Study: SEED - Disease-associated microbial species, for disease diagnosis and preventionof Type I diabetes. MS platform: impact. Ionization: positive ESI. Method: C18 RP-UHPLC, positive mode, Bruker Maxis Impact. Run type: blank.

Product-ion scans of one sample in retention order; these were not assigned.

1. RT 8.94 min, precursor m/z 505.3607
505.360 | 1000; 503.367 | 179; 503.320 | 53; 502.861 | 168; 502.356 | 164; 481.368 | 24; 463.362 | 52; 461.345 | 42; 438.835 | 26; 420.830 | 46

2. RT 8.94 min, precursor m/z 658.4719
656.953 | 114; 656.451 | 386; 655.950 | 761; 655.447 | 1000; 632.951 | 42; 632.447 | 46; 305.163 | 96; 115.079 | 38

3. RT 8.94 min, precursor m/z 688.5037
686.964 | 357; 686.465 | 656; 685.490 | 1000; 655.452 | 386; 621.430 | 271; 563.387 | 359; 505.345 | 565; 497.288 | 351; 447.301 | 317; 389.258 | 452; 331.215 | 271; 233.184 | 263; 175.136 | 518; 117.093 | 391

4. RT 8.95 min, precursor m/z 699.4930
699.493 | 1000; 697.980 | 6; 697.479 | 16; 696.466 | 8; 447.302 | 5; 389.259 | 7; 349.190 | 7; 117.094 | 6

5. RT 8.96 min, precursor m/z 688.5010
686.966 | 466; 686.468 | 659; 685.486 | 939; 679.474 | 415; 621.434 | 721; 563.382 | 691; 505.349 | 845; 447.304 | 932; 389.259 | 815; 331.214 | 377; 313.205 | 547; 233.180 | 370; 175.138 | 482; 117.094 | 1000

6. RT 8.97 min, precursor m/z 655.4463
655.447 | 1000; 653.450 | 153; 653.099 | 22; 652.938 | 31; 652.756 | 43; 652.430 | 91; 652.090 | 52; 633.443 | 24; 632.948 | 42; 632.446 | 48; 339.118 | 31; 338.115 | 152; 337.111 | 202; 305.162 | 48

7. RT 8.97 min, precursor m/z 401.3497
401.349 | 315; 399.316 | 1000; 383.340 | 111; 366.333 | 48; 365.331 | 52; 213.170 | 38; 175.116 | 105; 161.095 | 57; 157.104 | 41; 131.087 | 36; 95.089 | 37; 81.071 | 48

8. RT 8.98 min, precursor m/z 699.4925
699.493 | 1000; 697.974 | 5; 697.476 | 7; 563.385 | 5; 505.347 | 5; 447.300 | 7

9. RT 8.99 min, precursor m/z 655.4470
655.446 | 1000; 653.450 | 140; 652.939 | 32; 652.760 | 27; 652.429 | 61; 652.086 | 15; 633.454 | 17; 632.945 | 40; 632.443 | 47; 339.113 | 32; 338.116 | 199; 337.112 | 148; 311.303 | 20; 305.163 | 32

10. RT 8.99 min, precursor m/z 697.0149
695.480 | 562; 694.475 | 982; 693.472 | 1000; 679.471 | 283; 621.438 | 416; 563.383 | 339; 505.351 | 542; 447.303 | 453; 389.258 | 435; 233.178 | 225; 186.129 | 281; 175.135 | 284; 157.108 | 217; 117.094 | 305

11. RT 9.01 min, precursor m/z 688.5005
685.501 | 282; 679.472 | 620; 621.432 | 444; 564.391 | 283; 563.388 | 622; 505.344 | 828; 447.301 | 1000; 389.260 | 938; 331.218 | 335; 313.206 | 303; 233.180 | 302; 175.136 | 650; 117.094 | 792; 99.083 | 303

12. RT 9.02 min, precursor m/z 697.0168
695.478 | 758; 694.470 | 908; 693.474 | 933; 679.469 | 315; 621.434 | 510; 563.387 | 492; 505.348 | 761; 447.303 | 1000; 389.260 | 645; 331.216 | 343; 313.205 | 322; 175.136 | 519; 157.107 | 375; 117.093 | 325

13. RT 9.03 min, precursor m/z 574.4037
574.401 | 1000; 572.436 | 419; 571.430 | 890; 549.694 | 36; 461.820 | 37; 460.826 | 35; 365.139 | 40; 338.111 | 40; 337.114 | 67; 261.118 | 37; 249.154 | 47

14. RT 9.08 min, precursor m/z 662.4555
662.456 | 1000; 660.519 | 87; 660.446 | 94; 659.962 | 30; 659.514 | 196; 659.452 | 155; 659.380 | 27; 658.948 | 170; 658.508 | 20; 621.416 | 33; 599.443 | 83; 500.815 | 23; 365.140 | 48; 90.979 | 23

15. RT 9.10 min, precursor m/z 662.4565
662.455 | 1000; 660.956 | 44; 660.523 | 116; 660.462 | 90; 659.932 | 37; 659.517 | 227; 659.451 | 245; 659.379 | 25; 658.944 | 161; 658.497 | 19; 621.426 | 42; 599.440 | 214; 409.231 | 20; 101.061 | 34

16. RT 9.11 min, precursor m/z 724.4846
724.482 | 1000; 722.514 | 58; 722.476 | 51; 721.970 | 17; 721.491 | 71; 721.405 | 19; 720.981 | 29; 621.337 | 24; 600.437 | 37; 599.448 | 89; 593.351 | 19; 331.222 | 18; 133.091 | 19; 117.092 | 19

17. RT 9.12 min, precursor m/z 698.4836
698.484 | 1000; 696.981 | 12; 696.467 | 18; 695.492 | 14; 694.968 | 6; 679.478 | 5; 609.462 | 9; 563.389 | 7; 447.300 | 7; 445.284 | 5; 387.236 | 6; 349.191 | 9; 175.134 | 6; 115.077 | 12

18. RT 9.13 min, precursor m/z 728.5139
728.515 | 1000; 726.991 | 8; 726.497 | 9; 725.986 | 26; 725.487 | 76; 724.983 | 122; 724.486 | 10; 699.487 | 6; 698.486 | 9; 600.435 | 6; 599.442 | 15; 447.302 | 6; 389.255 | 5; 186.127 | 6

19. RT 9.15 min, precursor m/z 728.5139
728.514 | 1000; 726.491 | 9; 725.988 | 19; 725.486 | 49; 724.983 | 71; 724.485 | 8; 599.443 | 11; 389.260 | 8; 186.127 | 6; 117.092 | 7

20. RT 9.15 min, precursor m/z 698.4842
698.483 | 1000; 696.966 | 23; 696.472 | 27; 695.502 | 22; 695.457 | 14; 679.484 | 12; 662.448 | 16; 661.412 | 8; 503.326 | 8; 401.233 | 13; 349.192 | 9; 226.954 | 10; 133.088 | 8; 115.077 | 16

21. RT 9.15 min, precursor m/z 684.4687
684.468 | 1000; 682.468 | 42; 682.421 | 12; 681.956 | 59; 681.458 | 148; 680.957 | 219; 680.462 | 12; 662.970 | 14; 661.967 | 19; 661.466 | 35; 366.149 | 12; 365.140 | 15; 115.079 | 14; 87.047 | 14

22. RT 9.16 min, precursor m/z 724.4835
724.481 | 1000; 722.494 | 43; 721.489 | 108; 720.985 | 50; 679.476 | 48; 621.430 | 46; 599.441 | 60; 563.387 | 45; 505.342 | 59; 447.299 | 78; 389.258 | 74; 186.126 | 60; 175.135 | 69; 117.093 | 76

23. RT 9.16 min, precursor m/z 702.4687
702.469 | 931; 700.493 | 275; 699.992 | 793; 699.492 | 1000; 698.985 | 571; 698.482 | 69; 365.146 | 97; 349.194 | 69; 226.957 | 40

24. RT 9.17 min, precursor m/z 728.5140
728.513 | 1000; 725.988 | 7; 725.485 | 18; 724.983 | 28; 621.428 | 5; 505.344 | 5; 447.299 | 6; 389.258 | 5; 117.093 | 7

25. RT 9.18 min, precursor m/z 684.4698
684.468 | 1000; 682.470 | 41; 681.955 | 56; 681.460 | 190; 680.957 | 249; 680.455 | 21; 662.459 | 11; 661.963 | 31; 661.464 | 39; 367.150 | 13; 366.145 | 28; 365.142 | 8; 337.113 | 9; 87.045 | 12

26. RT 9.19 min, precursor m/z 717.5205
715.543 | 845; 684.470 | 287; 679.470 | 328; 621.427 | 630; 563.388 | 548; 505.346 | 637; 447.302 | 1000; 389.257 | 797; 371.247 | 277; 331.216 | 276; 313.204 | 295; 233.178 | 349; 175.136 | 607; 117.093 | 725

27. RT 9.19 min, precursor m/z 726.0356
724.482 | 1000; 723.492 | 56; 723.406 | 118; 679.478 | 81; 621.427 | 79; 599.438 | 100; 563.388 | 95; 506.346 | 56; 505.344 | 134; 447.302 | 160; 389.258 | 120; 186.128 | 92; 175.135 | 116; 117.093 | 110

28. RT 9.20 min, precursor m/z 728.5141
728.514 | 1000; 725.486 | 9; 724.985 | 12; 505.346 | 7; 447.300 | 9; 389.258 | 6; 117.093 | 6

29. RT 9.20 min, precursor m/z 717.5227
715.548 | 708; 679.474 | 442; 621.432 | 643; 563.388 | 601; 505.346 | 1000; 447.301 | 958; 389.259 | 898; 331.215 | 296; 313.203 | 294; 233.180 | 417; 186.127 | 301; 175.137 | 515; 157.107 | 333; 117.093 | 718

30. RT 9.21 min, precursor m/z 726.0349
724.481 | 1000; 724.423 | 161; 723.520 | 103; 723.407 | 175; 679.472 | 100; 621.432 | 118; 599.440 | 145; 563.389 | 181; 505.344 | 224; 447.301 | 290; 389.258 | 207; 233.179 | 153; 175.135 | 136; 117.094 | 204
